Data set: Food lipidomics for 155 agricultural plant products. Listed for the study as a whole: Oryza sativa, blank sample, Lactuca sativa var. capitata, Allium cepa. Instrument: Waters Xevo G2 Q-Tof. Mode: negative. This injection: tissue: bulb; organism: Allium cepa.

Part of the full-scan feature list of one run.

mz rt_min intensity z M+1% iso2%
157.9302 9.16 1.9e2 - - -
692.4387 9.16 5.4e2 - - -
199.8027 9.16 4.2e2 - - -
146.9637 9.16 2.7e2 - - -
791.3900 9.16 2.1e2 - - -
769.4293 9.17 3.7e2 - - -
124.0525 9.17 2.2e2 - - -
221.8426 9.17 3.5e2 - - -
134.0304 9.17 2.4e2 - - -
195.8106 9.18 5.2e2 - - -
697.4758 9.18 1.9e2 - - -
136.0531 9.19 1.8e2 - - -
142.8828 9.19 3.6e2 - - -
322.7167 9.19 5.1e2 - - -
182.8386 9.19 1.8e2 - - -
107.0263 9.20 2.6e2 - - -
123.0530 9.20 2.0e2 - - -
146.8800 9.20 2.9e2 - - -
324.7082 9.20 2.6e2 - - -
127.0512 9.20 2.1e2 - - -
288.7539 9.20 1.9e2 - - -
144.8804 9.21 6.3e2 - - -
672.4676 9.21 2.7e2 - - -
727.4239 9.21 2.1e2 - - -
697.4746 9.22 3.2e2 - - -
485.2817 9.22 3.2e2 - - -
767.4181 9.22 2.7e2 - - -
221.8400 9.22 4.2e2 - - -
791.4206 9.22 2.0e2 - - -
694.4472 9.22 2.8e2 - - -
134.0355 9.22 1.9e2 - - -
139.0497 9.23 3.4e2 - - -
113.0009 9.23 2.5e2 - - -
106.0400 9.23 4.0e2 - - -
195.8101 9.24 3.1e2 - - -
123.0526 9.24 2.7e2 - - -
122.0345 9.24 2.5e2 - - -
673.4696 9.24 2.4e2 - - -
261.8881 9.24 1.9e2 - - -
219.8477 9.24 5.0e2 - - -
324.7092 9.24 4.5e2 - - -
754.4474 9.25 1.9e2 - - -
280.9152 9.25 2.2e2 - - -
124.0489 9.27 3.8e2 - - -
134.0358 9.27 2.4e2 - - -
101.9338 9.27 2.2e2 - - -
136.0515 9.27 2.5e2 - - -
144.8838 9.28 3.1e2 - - -
115.9201 9.28 1.8e2 - - -
157.9340 9.28 1.8e2 - - -
187.9426 9.29 3.7e2 - - -
692.4491 9.29 3.4e2 - - -
238.8684 9.29 2.0e2 - - -
430.6337 9.29 1.8e2 - - -
221.8445 9.30 5.6e2 - - -
106.0421 9.30 5.8e2 - - -
123.0513 9.31 2.6e2 - - -
324.7166 9.31 2.0e2 - - -
142.8812 9.32 4.2e2 - - -
110.0319 9.32 1.9e2 - - -
146.9626 9.33 2.1e2 - - -
732.4433 9.33 2.0e2 - - -
219.8467 9.34 4.6e2 - - -
697.4816 9.35 2.9e2 - - -
199.8067 9.35 2.2e2 - - -
144.8810 9.35 4.3e2 - - -
195.8129 9.36 4.5e2 - - -
789.4076 9.36 3.0e2 - - -
692.4486 9.36 2.5e2 - - -
157.9293 9.37 2.5e2 - - -
672.4572 9.37 3.4e2 - - -
134.0355 9.37 2.1e2 - - -
137.0289 9.39 2.5e2 - - -
732.4484 9.39 2.4e2 - - -
187.9417 9.39 3.1e2 - - -
322.7143 9.39 2.6e2 - - -
199.8043 9.40 3.3e2 - - -
146.8780 9.40 1.8e2 - - -
672.4604 9.42 3.0e2 - - -
727.4112 9.42 1.8e2 - - -
106.0400 9.43 3.3e2 - - -
142.8835 9.43 2.7e2 - - -
320.7161 9.43 5.2e2 - - -
221.8478 9.43 3.2e2 - - -
219.8465 9.43 6.0e2 - - -
255.8146 9.44 3.2e2 - - -
261.8926 9.44 2.0e2 - - -
182.8387 9.44 6.3e2 - - -
670.4573 9.47 4.8e2 - - -
695.4673 9.47 4.8e2 - - -
123.0598 9.47 3.7e2 - - -
221.8421 9.48 5.8e2 - - -
1101.9681 9.48 1.8e2 - - -
127.0542 9.48 2.0e2 - - -
699.5008 9.48 2.0e2 - - -
106.0428 9.49 4.3e2 - - -
101.9331 9.49 2.0e2 - - -
124.0505 9.49 3.1e2 - - -
195.8088 9.50 4.2e2 - - -
199.8049 9.50 2.5e2 - - -
428.6387 9.50 2.2e2 - - -
732.4592 9.50 1.9e2 - - -
697.4871 9.51 3.5e2 - - -
694.4493 9.51 4.4e2 - - -
106.0389 9.51 3.2e2 - - -
187.9417 9.51 2.2e2 - - -
110.0405 9.51 3.7e2 - - -
288.7551 9.51 2.0e2 - - -
142.8811 9.52 3.8e2 - - -
199.8005 9.52 1.8e2 - - -
123.0546 9.52 3.1e2 - - -
148.0530 9.52 3.0e2 - - -
673.4691 9.52 2.3e2 - - -
796.4061 9.53 2.7e2 - - -
485.2880 9.53 2.2e2 - - -
697.4741 9.53 4.4e2 - - -
691.4259 9.53 6.3e2 - - -
219.8483 9.53 3.6e2 - - -
146.9669 9.54 4.0e2 - - -
136.0500 9.54 1.9e2 - - -
693.4495 9.55 5.2e2 - - -
146.8821 9.55 5.8e2 - - -
324.7113 9.55 3.4e2 - - -
221.8392 9.55 2.9e2 - - -
694.4625 9.56 4.5e2 - - -
159.9776 9.56 2.2e2 - - -
142.8806 9.57 3.8e2 - - -
219.8450 9.57 3.6e2 - - -
134.0346 9.58 1.9e2 - - -
197.8077 9.58 4.5e2 - - -
144.8812 9.59 5.4e2 - - -
194.9287 9.60 3.1e2 - - -
106.0410 9.60 3.8e2 - - -
732.4473 9.60 2.2e2 - - -
123.0575 9.61 2.4e2 - - -
139.0072 9.61 2.4e2 - - -
200.8563 9.62 3.9e2 - - -
322.7118 9.62 3.9e2 - - -
142.8843 9.62 3.0e2 - - -
134.8941 9.62 2.3e2 - - -
130.0400 9.62 5.4e2 - - -
182.8440 9.63 2.0e2 - - -
697.4854 9.63 3.3e2 - - -
485.2859 9.63 1.9e2 - - -
732.4447 9.64 3.4e2 - - -
255.8234 9.64 2.0e2 - - -
139.0507 9.64 1.9e2 - - -
195.8084 9.65 3.5e2 - - -
692.4387 9.65 3.4e2 - - -
150.0691 9.65 3.0e2 - - -
144.8833 9.66 5.4e2 - - -
673.4729 9.66 2.1e2 - - -
127.0531 9.66 3.2e2 - - -
187.9434 9.66 2.1e2 - - -
199.8040 9.66 3.8e2 - - -
322.7156 9.66 3.5e2 - - -
159.9749 9.66 3.0e2 - - -
138.0192 9.67 4.1e2 - - -
691.4387 9.67 3.6e2 - - -
732.4696 9.67 2.4e2 - - -
106.0419 9.67 2.4e2 - - -
322.7206 9.68 3.3e2 - - -
146.9654 9.68 2.6e2 - - -
124.0476 9.68 2.1e2 - - -
195.8125 9.68 3.3e2 - - -
107.0255 9.68 1.7e2 - - -
187.9439 9.69 3.1e2 - - -
221.8392 9.69 2.9e2 - - -
697.4837 9.69 2.3e2 - - -
694.4507 9.69 2.5e2 - - -
106.0382 9.69 2.0e2 - - -
101.9341 9.70 2.2e2 - - -
320.7173 9.71 6.1e2 - - -
485.2780 9.71 2.4e2 - - -
755.4441 9.71 2.0e2 - - -
162.8392 9.71 1.8e2 - - -
670.4471 9.71 6.0e2 - - -
318.7187 9.72 2.0e2 - - -
195.8087 9.74 3.2e2 - - -
692.4389 9.74 3.2e2 - - -
187.9428 9.74 2.2e2 - - -
142.8839 9.75 3.5e2 - - -
670.4577 9.75 4.7e2 - - -
324.7095 9.75 2.9e2 - - -
219.8501 9.76 2.4e2 - - -
137.0309 9.76 1.8e2 - - -
144.8819 9.76 5.4e2 - - -
136.0546 9.76 1.8e2 - - -
142.8803 9.77 3.5e2 - - -
219.8445 9.78 4.6e2 - - -
120.0573 9.78 2.4e2 - - -
134.0370 9.78 2.1e2 - - -
159.9761 9.78 2.0e2 - - -
197.8094 9.79 5.7e2 - - -
697.4884 9.79 2.8e2 - - -
162.8407 9.80 3.2e2 - - -
324.7138 9.80 2.2e2 - - -
123.0566 9.80 3.2e2 - - -
322.7162 9.81 6.1e2 - - -
199.8048 9.81 3.1e2 - - -
